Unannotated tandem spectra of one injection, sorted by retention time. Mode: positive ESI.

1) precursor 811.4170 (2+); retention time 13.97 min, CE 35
666.2688(13)
666.9573(5)
680.2377(45)
681.0443(14)
723.0130(16)
736.4730(23)
737.0941(100)
788.5095(20)
793.5825(9)
1066.4875(6)
1164.6337(10)
1165.5427(17)
1166.5112(6)
1222.5271(7)

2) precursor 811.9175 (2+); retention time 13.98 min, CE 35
666.8745(18)
680.1454(32)
680.9268(60)
723.2263(19)
736.6639(42)
737.3353(100)
737.9794(33)
789.0026(35)
794.1050(11)
1067.3872(11)
1164.6893(10)
1165.6809(13)
1166.5404(21)
1223.5779(12)

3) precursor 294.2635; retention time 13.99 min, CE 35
249.0930(100)

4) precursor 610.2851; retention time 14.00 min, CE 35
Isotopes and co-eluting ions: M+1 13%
194.9966(14)
196.0980(7)
237.1702(5)
365.2210(9)
366.2003(14)
368.2950(7)
369.2122(8)
397.2574(43)
398.2604(97)
436.2699(8)
437.2930(12)
448.2165(51)
449.3082(100)
578.2713(37)

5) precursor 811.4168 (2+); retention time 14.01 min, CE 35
666.4824(10)
680.4122(49)
723.0038(13)
736.9388(100)
737.9901(4)
788.4921(18)
793.6962(8)
1066.4841(7)
1164.5128(6)
1165.5081(16)
1166.5803(5)
1222.4672(6)

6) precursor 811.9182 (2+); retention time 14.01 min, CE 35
666.3015(9)
667.0517(9)
680.1735(20)
680.9402(50)
722.9000(9)
723.6430(11)
736.7297(35)
737.4772(100)
788.8302(18)
789.4357(6)
794.4386(9)
1067.4319(6)
1165.5027(11)
1166.5240(14)

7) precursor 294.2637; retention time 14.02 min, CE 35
249.0463(100)

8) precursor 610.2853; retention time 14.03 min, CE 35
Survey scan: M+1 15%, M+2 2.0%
195.0356(12)
196.0468(6)
236.2496(5)
366.2256(10)
368.2264(7)
369.2966(8)
397.2379(39)
398.2490(100)
436.2291(7)
437.3000(11)
448.2441(47)
449.2338(97)
578.2187(32)
592.2977(5)

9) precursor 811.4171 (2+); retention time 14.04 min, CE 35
666.5621(18)
680.2663(55)
680.9904(18)
722.9421(21)
736.7958(100)
737.5285(37)
788.2967(18)
789.0782(9)
793.6893(10)
1066.4026(9)
1164.4607(13)
1165.4504(22)
1166.4937(7)
1222.5532(9)

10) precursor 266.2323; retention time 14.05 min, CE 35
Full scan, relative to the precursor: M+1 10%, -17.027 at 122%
166.0987(7)
167.0536(7)
174.0450(6)
201.9653(42)
220.1256(13)
230.0573(5)
237.9436(100)
248.0521(40)
249.1946(16)
256.8646(13)

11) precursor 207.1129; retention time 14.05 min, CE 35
89.1182(25)
133.1591(51)
145.1879(27)
151.1317(100)
179.1392(6)
189.0831(14)

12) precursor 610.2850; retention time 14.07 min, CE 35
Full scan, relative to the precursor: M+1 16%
195.0901(16)
196.0871(6)
236.2564(6)
365.3167(7)
366.3611(16)
368.3253(6)
369.2146(10)
397.2401(53)
398.2460(96)
436.2097(8)
437.1810(13)
448.2541(47)
449.2141(100)
578.2923(33)

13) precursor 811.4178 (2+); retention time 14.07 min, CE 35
666.2484(15)
680.2249(53)
680.9016(15)
722.7928(12)
728.1953(5)
736.7468(100)
737.4355(34)
788.5457(21)
793.6740(11)
1066.5417(6)
1164.4050(7)
1165.4938(20)
1166.5149(7)
1222.4973(7)

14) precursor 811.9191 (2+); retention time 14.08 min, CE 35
666.1830(9)
666.9102(15)
680.1080(25)
680.9555(61)
723.4067(14)
736.6755(45)
737.3105(100)
737.9917(29)
788.9689(34)
794.0654(17)
1164.4788(9)
1165.5015(15)
1166.4988(21)
1223.5022(8)

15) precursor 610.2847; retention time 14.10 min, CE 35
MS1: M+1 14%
195.0419(12)
196.0475(7)
236.1742(7)
366.3758(10)
368.2627(5)
369.3319(9)
397.2155(46)
398.2105(93)
436.1772(6)
437.1675(12)
448.1816(45)
449.2034(100)
578.2289(39)
593.3059(5)

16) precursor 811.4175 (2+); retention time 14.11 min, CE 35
666.1668(17)
680.2319(49)
680.9848(16)
722.9719(17)
728.1597(7)
736.7778(100)
737.4599(38)
788.5219(21)
794.0358(12)
1066.4465(9)
1164.4714(9)
1165.4976(19)
1166.4993(8)
1222.5609(10)

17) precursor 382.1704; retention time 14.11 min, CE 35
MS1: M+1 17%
220.1215(92)
313.9196(100)

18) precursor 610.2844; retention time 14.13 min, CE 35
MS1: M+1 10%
195.0719(14)
196.1279(7)
236.1957(7)
366.2408(12)
368.2040(4)
369.3303(11)
397.2555(39)
398.2536(100)
436.2824(6)
437.2220(13)
448.2487(46)
449.2405(95)
577.8054(6)
578.4487(27)

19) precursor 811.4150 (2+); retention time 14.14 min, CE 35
666.5607(15)
680.2623(50)
680.9611(20)
723.1068(13)
728.0673(8)
736.8472(100)
737.6302(30)
788.5662(23)
793.5561(10)
1066.5256(9)
1164.5656(9)
1165.5785(16)
1166.6078(7)
1222.5251(7)

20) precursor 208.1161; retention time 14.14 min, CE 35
133.0766(29)
138.1819(47)
146.0974(11)
149.1568(22)
151.1524(17)
152.1572(42)
162.1777(15)
166.0725(8)
167.0630(100)
180.1613(26)
185.0243(17)
186.0443(5)
190.0926(30)
191.1982(79)

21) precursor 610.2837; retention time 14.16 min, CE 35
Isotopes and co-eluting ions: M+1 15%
195.1095(15)
196.2156(7)
236.1155(8)
365.2107(6)
366.2178(10)
368.1775(5)
369.2559(9)
397.1934(43)
398.2080(100)
436.1768(6)
437.1271(14)
448.2059(48)
449.2678(93)
578.2142(38)

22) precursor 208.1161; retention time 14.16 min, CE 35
89.1173(10)
90.1106(9)
104.1209(16)
133.0640(17)
134.1310(24)
138.1622(11)
146.1437(32)
151.1126(21)
152.0744(66)
166.9281(100)
184.9172(13)
190.0564(32)
191.1701(56)
195.9929(9)

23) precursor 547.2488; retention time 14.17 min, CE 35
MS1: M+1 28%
220.2096(66)
381.3646(11)
381.9912(100)
535.7985(5)

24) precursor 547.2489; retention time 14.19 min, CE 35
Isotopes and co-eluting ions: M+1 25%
220.0775(58)
381.9372(100)
503.1862(4)

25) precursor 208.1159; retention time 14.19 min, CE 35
89.0180(19)
89.9904(7)
104.1392(34)
133.0447(14)
134.1706(30)
138.0589(24)
142.1845(6)
152.1095(62)
162.1693(33)
167.1050(100)
184.9282(17)
190.0800(41)
191.1364(46)
199.1736(10)

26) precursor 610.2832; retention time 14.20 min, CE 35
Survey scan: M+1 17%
195.0879(13)
196.1139(6)
236.1209(7)
365.2875(9)
366.2812(12)
368.2449(5)
369.2513(10)
397.2250(52)
398.2701(100)
436.2568(8)
437.2660(15)
448.2537(65)
449.2352(92)
578.2851(34)

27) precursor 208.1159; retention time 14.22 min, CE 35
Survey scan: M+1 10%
133.1508(27)
134.1529(42)
138.0616(21)
146.1243(29)
149.1617(13)
151.1628(40)
152.0481(70)
160.1444(15)
162.1655(31)
166.8857(100)
180.1617(25)
184.9823(36)
190.0204(44)
191.0804(38)

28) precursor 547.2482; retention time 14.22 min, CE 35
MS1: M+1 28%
220.1265(69)
382.0922(100)
503.2343(4)

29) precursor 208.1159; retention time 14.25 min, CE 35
104.1038(29)
133.1680(14)
134.1801(28)
138.1668(25)
146.1819(17)
148.1552(20)
150.1297(14)
151.0696(42)
152.0375(30)
166.9156(100)
180.0261(16)
185.0753(15)
190.0791(51)
191.0111(40)

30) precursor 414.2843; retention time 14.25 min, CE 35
166.1126(29)
173.0711(10)
249.0952(100)
345.8625(7)

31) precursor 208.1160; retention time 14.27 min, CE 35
133.0742(14)
134.1591(33)
146.0199(26)
149.1327(14)
151.1225(22)
152.1857(69)
163.8206(10)
167.1206(100)
180.1928(18)
184.9288(20)
187.1421(10)
190.0165(39)
191.0657(20)
198.9472(13)

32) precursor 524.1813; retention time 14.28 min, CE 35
261.1471(6)
359.0675(100)
395.2903(4)

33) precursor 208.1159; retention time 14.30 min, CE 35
133.1618(6)
134.1226(26)
138.0364(17)
146.0428(22)
150.1664(6)
151.0632(32)
152.1307(55)
162.1026(29)
167.1225(100)
180.1504(13)
184.8721(18)
190.1246(55)
191.1338(17)
199.8404(7)

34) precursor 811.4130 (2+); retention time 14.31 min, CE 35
666.1606(16)
680.2420(48)
681.0078(18)
722.7702(16)
736.7715(100)
737.4830(38)
788.5014(25)
793.3423(6)
794.1009(8)
1066.4377(7)
1164.4817(8)
1165.5555(17)
1166.5035(9)
1222.5065(11)

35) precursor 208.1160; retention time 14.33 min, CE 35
99.0390(19)
136.1420(11)
138.1339(20)
149.1539(10)
150.0747(10)
151.1203(39)
152.1593(34)
162.1922(11)
166.0681(20)
167.0396(100)
180.1476(10)
184.8142(30)
190.0906(25)
198.9827(23)

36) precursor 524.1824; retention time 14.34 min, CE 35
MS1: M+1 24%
261.2212(5)
359.0975(100)
394.9926(9)
439.1134(7)
506.0551(11)

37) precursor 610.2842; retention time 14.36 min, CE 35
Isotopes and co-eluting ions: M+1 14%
195.0459(13)
196.1809(5)
236.1323(6)
365.3269(7)
366.3034(10)
368.1633(6)
369.2218(11)
397.2290(45)
398.2685(90)
436.3032(8)
437.2074(11)
448.2159(50)
449.2460(100)
578.2280(40)

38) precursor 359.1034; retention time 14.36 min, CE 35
261.1156(100)
341.0663(6)

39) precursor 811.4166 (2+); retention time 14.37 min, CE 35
666.3657(18)
680.3721(60)
681.3984(6)
722.9925(15)
728.1170(7)
736.7885(100)
737.4944(37)
788.3370(17)
789.0208(10)
793.8424(12)
1066.4647(6)
1164.5316(10)
1165.5610(19)
1222.5618(10)

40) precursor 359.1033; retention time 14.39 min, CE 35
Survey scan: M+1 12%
261.0970(100)
341.1337(6)

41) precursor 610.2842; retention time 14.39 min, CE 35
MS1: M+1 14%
195.0741(12)
196.2038(5)
236.1362(7)
365.2623(8)
366.2690(10)
368.2430(5)
369.2253(10)
397.1949(43)
398.2076(100)
436.1686(6)
437.2197(12)
448.1567(47)
449.2600(98)
578.2242(31)

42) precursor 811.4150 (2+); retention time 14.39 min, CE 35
666.2797(11)
680.2150(38)
680.9417(14)
723.0285(11)
728.0662(4)
736.9329(100)
737.8528(5)
788.5479(21)
793.6516(11)
1065.7972(5)
1164.5403(6)
1165.4911(14)
1166.4636(5)
1222.5137(6)

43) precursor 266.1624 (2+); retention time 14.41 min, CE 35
222.0984(19)
257.6176(100)
258.2261(16)
310.2402(16)

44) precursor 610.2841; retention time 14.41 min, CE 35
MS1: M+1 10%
195.0576(13)
196.0930(8)
236.1456(8)
365.2970(7)
366.2711(12)
368.3296(7)
369.2261(7)
397.2242(44)
398.2040(100)
436.1511(6)
437.1639(12)
448.1793(45)
449.2045(96)
578.1570(37)

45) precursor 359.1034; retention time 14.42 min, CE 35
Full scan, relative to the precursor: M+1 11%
261.1156(100)
341.1473(7)

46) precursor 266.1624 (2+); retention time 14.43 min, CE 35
222.1085(16)
257.7561(100)
310.1547(14)

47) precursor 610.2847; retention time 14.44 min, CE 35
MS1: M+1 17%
195.0772(13)
196.1678(7)
236.1926(6)
365.1508(6)
366.2322(12)
369.3155(9)
397.2399(41)
398.3187(100)
436.2476(9)
437.2532(9)
448.1960(45)
449.2137(98)
578.3882(36)
592.2927(6)

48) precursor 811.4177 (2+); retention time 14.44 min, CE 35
666.1893(10)
680.2367(40)
680.9903(12)
723.0001(13)
736.4246(12)
737.0267(100)
788.2943(15)
788.9765(8)
793.7014(10)
1066.5004(7)
1164.4236(8)
1165.5172(18)
1166.5857(5)
1222.5807(8)

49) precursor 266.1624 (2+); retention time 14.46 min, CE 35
222.1639(16)
257.7361(100)
310.2313(13)

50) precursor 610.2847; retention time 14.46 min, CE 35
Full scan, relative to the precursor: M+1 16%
195.0714(14)
196.1120(5)
236.1856(5)
237.2289(5)
366.1998(15)
368.1757(6)
369.2186(9)
397.2309(45)
398.2469(100)
436.2657(6)
437.1651(11)
448.2493(46)
449.3123(93)
578.2892(33)

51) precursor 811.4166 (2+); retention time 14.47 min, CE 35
666.1865(8)
680.2144(36)
681.0172(12)
722.8176(11)
728.0216(5)
736.9344(100)
788.5847(21)
793.1830(5)
794.0135(6)
1066.5342(5)
1164.5106(7)
1165.5122(12)
1222.5439(6)

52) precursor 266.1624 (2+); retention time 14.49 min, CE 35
222.1885(17)
257.7313(100)
310.2206(14)

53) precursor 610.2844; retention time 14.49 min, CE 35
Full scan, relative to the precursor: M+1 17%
195.0956(16)
196.1683(5)
236.1699(7)
365.2639(7)
366.1712(10)
368.2831(6)
369.2520(9)
397.2512(53)
398.2463(100)
436.2042(7)
437.2589(13)
448.1625(47)
449.2016(94)
578.1829(37)

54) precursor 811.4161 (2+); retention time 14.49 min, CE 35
666.2471(8)
680.1895(36)
680.9527(13)
722.8040(11)
736.9263(100)
737.9265(4)
788.5591(18)
793.6684(8)
1066.4303(8)
1164.5385(8)
1165.5568(15)
1166.5007(5)
1222.5574(6)

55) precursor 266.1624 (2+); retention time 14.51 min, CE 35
222.1567(17)
257.7411(100)
310.2754(14)

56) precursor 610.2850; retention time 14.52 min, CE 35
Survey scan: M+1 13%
195.1304(14)
196.1985(7)
236.2519(6)
365.2325(5)
366.2692(12)
368.1695(7)
369.1715(12)
397.2170(43)
398.2314(100)
436.1594(8)
437.2034(11)
448.2131(43)
449.2544(100)
578.2040(41)

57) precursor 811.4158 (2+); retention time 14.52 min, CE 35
666.2564(11)
679.8851(11)
680.5065(39)
722.7732(10)
723.5229(5)
736.9465(100)
737.9736(4)
788.3686(15)
793.6118(9)
1066.4373(4)
1164.4730(6)
1165.4978(15)
1166.4933(4)
1222.6462(5)

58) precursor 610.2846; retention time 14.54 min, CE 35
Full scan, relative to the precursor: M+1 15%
195.0970(12)
196.1721(7)
236.1723(8)
365.2752(7)
366.3052(13)
368.2794(5)
369.2148(7)
397.2643(44)
398.2751(93)
436.1704(7)
437.2769(14)
448.2457(43)
449.3123(100)
578.2413(37)

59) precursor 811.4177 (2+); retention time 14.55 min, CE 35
666.2570(8)
680.2278(35)
680.9778(12)
722.9151(12)
736.8998(100)
788.3568(14)
789.0941(6)
793.9244(5)
1065.3838(4)
1066.4629(6)
1164.5710(8)
1165.5909(13)
1166.5291(5)
1222.5852(5)

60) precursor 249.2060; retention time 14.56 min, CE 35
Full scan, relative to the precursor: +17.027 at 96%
101.0838(8)
115.1082(24)
117.1124(12)
123.1418(9)
173.0910(100)
175.1521(7)
189.1669(9)
193.1369(11)
203.1450(22)
220.1591(5)
221.2404(6)
231.1306(28)
232.0513(5)
240.1497(10)

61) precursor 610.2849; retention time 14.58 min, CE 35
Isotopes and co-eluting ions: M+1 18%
195.0691(15)
196.1692(6)
236.2015(7)
365.2736(7)
366.2854(12)
368.1708(8)
369.2693(12)
397.2293(46)
398.2510(100)
436.1104(7)
437.2408(16)
448.2000(49)
449.1835(96)
578.2017(42)

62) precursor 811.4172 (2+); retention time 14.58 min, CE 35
666.4908(11)
679.7864(11)
680.5101(60)
722.9086(17)
736.7629(100)
737.4633(40)
788.3154(19)
789.0803(8)
793.6511(10)
1066.4916(7)
1164.3699(10)
1165.5145(21)
1166.5715(6)
1222.6116(10)

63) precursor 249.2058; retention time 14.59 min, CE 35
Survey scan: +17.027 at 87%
115.1165(18)
117.0693(6)
173.1169(100)
175.1453(17)
183.9626(5)
188.9165(15)
193.0117(12)
203.1095(32)
207.9942(10)
213.2179(10)
231.1792(50)
232.1575(17)
240.3012(22)

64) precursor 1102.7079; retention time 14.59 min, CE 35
339.4017(6)
485.1742(11)
486.1933(23)
487.2287(7)
607.2727(7)
608.2845(6)
647.4357(19)
648.3984(20)
665.2554(70)
666.1941(100)
892.3300(8)
893.3217(10)
1044.5303(17)
1084.5676(44)

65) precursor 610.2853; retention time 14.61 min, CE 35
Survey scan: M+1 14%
195.1317(16)
196.1962(7)
365.2379(5)
366.2504(11)
368.3197(6)
369.3051(11)
397.2323(41)
398.2774(100)
436.1315(7)
437.1257(12)
448.2232(50)
449.2061(97)
578.2427(33)
592.2125(5)

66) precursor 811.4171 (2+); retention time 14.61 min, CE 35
666.2532(13)
680.3714(54)
722.9808(15)
736.3322(10)
737.0081(100)
738.0344(5)
788.3251(10)
788.9794(7)
793.6038(8)
1066.5608(7)
1164.5415(7)
1165.5450(16)
1166.4973(5)
1222.4968(7)

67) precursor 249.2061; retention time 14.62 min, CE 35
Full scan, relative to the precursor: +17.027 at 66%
86.1235(18)
101.0273(9)
115.0446(37)
159.1450(9)
173.0902(100)
175.0909(24)
189.0770(20)
193.0118(18)
203.1600(28)
205.0411(10)
221.1046(14)
231.1143(38)
232.0405(9)
240.2251(56)

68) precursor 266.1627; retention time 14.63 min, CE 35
123.1462(4)
159.0979(9)
177.1657(26)
184.1367(7)
202.0101(5)
222.0777(100)
223.2005(4)
231.1889(6)
237.9630(9)
248.1405(34)
249.0637(16)
258.2489(6)

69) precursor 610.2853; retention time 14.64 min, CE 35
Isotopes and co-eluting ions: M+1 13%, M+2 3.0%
195.1013(14)
196.1714(5)
236.1740(6)
365.2949(7)
366.2747(13)
368.2898(5)
369.2281(9)
397.2385(39)
398.2020(100)
436.1769(7)
437.1923(11)
448.1802(44)
449.1987(96)
578.1329(36)

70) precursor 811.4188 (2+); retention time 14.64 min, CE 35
666.2781(14)
680.3803(64)
722.7817(16)
723.4904(6)
736.7792(100)
737.4918(35)
788.5312(25)
793.4818(6)
794.2374(7)
1066.5383(9)
1164.6731(11)
1165.5311(20)
1166.4412(8)
1222.5258(7)

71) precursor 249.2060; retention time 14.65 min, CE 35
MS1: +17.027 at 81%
101.1252(11)
115.1431(17)
117.0692(15)
173.0928(100)
175.0660(19)
184.8939(6)
189.0488(7)
193.1903(6)
203.1311(30)
221.0457(7)
231.2044(32)
232.0825(6)
233.9761(11)
240.0746(9)

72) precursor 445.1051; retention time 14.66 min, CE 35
303.1949(17)
347.1352(100)

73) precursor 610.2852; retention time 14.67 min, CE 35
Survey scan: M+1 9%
195.0833(12)
196.1335(8)
236.1852(5)
365.1385(6)
366.1924(10)
368.1757(5)
369.2786(10)
397.3237(47)
398.2781(100)
436.1875(8)
437.2832(10)
448.1949(41)
449.2063(88)
578.2556(38)

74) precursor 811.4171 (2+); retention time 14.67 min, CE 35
666.4206(14)
680.3459(54)
722.7895(15)
723.4871(7)
736.7557(100)
737.4233(30)
788.2977(17)
789.0235(8)
793.6661(10)
1066.4849(7)
1164.6659(11)
1165.5415(20)
1166.4526(6)
1222.5028(8)

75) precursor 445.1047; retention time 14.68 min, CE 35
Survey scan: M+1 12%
303.1908(16)
347.1279(100)

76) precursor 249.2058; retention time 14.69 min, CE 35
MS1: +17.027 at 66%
115.0639(37)
133.0544(6)
173.0376(100)
175.0178(34)
189.1964(24)
192.9796(12)
203.1627(25)
205.2419(7)
206.0765(5)
213.0932(6)
221.1805(23)
226.0376(7)
231.0441(60)
240.2489(8)

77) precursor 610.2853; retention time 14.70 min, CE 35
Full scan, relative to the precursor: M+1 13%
195.0501(15)
196.1377(6)
236.1444(8)
365.2027(8)
366.2942(13)
368.2425(7)
369.2970(11)
397.2350(50)
398.2220(100)
436.2018(7)
437.2032(10)
448.3002(55)
449.2870(98)
578.2715(38)

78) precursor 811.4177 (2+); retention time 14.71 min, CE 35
666.1968(14)
680.2426(47)
680.9078(13)
722.8221(13)
723.5155(6)
728.1927(5)
736.7810(100)
737.5578(34)
788.5632(24)
793.6653(9)
1066.5443(9)
1164.6414(10)
1165.5746(18)
1222.4910(8)

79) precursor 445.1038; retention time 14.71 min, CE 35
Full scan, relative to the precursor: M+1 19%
303.1915(15)
347.0996(100)

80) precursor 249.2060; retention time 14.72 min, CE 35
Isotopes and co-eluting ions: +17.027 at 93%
115.0334(28)
117.1490(15)
173.1054(100)
175.1565(13)
189.1405(7)
193.0347(8)
203.0739(16)
219.9266(6)
220.8943(10)
231.1077(38)
232.1863(4)
240.2867(5)

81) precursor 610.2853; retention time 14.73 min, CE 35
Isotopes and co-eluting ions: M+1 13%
195.1690(11)
196.1389(7)
236.2545(7)
365.2277(8)
366.2456(16)
368.2916(6)
369.2679(8)
397.1693(46)
398.1997(100)
436.2398(8)
437.1273(11)
448.1802(45)
449.2652(96)
578.2810(39)

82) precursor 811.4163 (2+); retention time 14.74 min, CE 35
666.4210(10)
680.3777(55)
722.9767(15)
728.0990(8)
736.2977(11)
737.0462(100)
788.3160(11)
789.0466(6)
793.5641(9)
794.3294(4)
1066.4332(6)
1164.5680(8)
1165.5463(15)
1222.5873(7)

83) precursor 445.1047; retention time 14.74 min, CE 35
303.1346(15)
347.1589(100)

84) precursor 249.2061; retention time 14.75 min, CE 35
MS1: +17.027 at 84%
101.1348(7)
115.0221(33)
117.0026(14)
173.1873(100)
175.0598(17)
203.1525(8)
221.0243(7)
231.1114(34)
232.0838(7)
240.0818(6)

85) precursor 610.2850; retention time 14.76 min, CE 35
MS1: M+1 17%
195.0576(15)
196.1190(7)
365.1039(7)
366.2094(12)
368.1415(7)
369.3125(9)
397.2073(36)
398.2505(100)
436.1635(7)
437.1255(9)
448.2587(40)
449.2237(88)
578.2529(41)
592.3276(7)

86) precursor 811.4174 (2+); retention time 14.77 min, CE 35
666.3217(18)
679.9948(19)
680.5983(49)
722.9915(17)
727.8149(5)
736.7997(100)
737.4785(36)
788.4598(25)
793.6264(10)
1066.4495(9)
1164.4885(8)
1165.5374(21)
1166.5472(6)
1222.5709(8)

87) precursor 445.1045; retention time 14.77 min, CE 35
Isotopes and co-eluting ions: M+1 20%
303.1901(15)
347.1600(100)

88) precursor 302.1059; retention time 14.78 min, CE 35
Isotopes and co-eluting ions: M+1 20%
102.1101(100)
123.1070(39)
181.0865(40)
184.2113(7)

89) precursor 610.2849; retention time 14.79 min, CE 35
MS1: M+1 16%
195.0989(15)
196.1235(6)
236.1349(7)
365.0958(6)
366.2454(13)
368.2729(5)
369.2091(10)
397.2217(38)
398.2339(94)
436.1652(6)
437.2037(13)
448.2413(43)
449.2336(100)
578.2559(33)

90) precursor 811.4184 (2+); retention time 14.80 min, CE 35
666.1912(12)
680.2576(51)
680.9213(13)
722.9000(14)
727.9946(6)
736.7598(100)
737.4532(27)
788.5057(23)
793.7388(11)
1065.4122(5)
1066.4597(8)
1164.4946(9)
1165.5712(21)
1222.5371(8)

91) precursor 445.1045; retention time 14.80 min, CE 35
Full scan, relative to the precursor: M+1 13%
303.2046(17)
347.1063(100)

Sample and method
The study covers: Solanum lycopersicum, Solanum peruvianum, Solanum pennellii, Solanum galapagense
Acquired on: LTQ-FT (Thermo Fisher Scientific)
This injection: cultivar: Micro-Tom; organism: Solanum lycopersicum; tissue: fruit
Data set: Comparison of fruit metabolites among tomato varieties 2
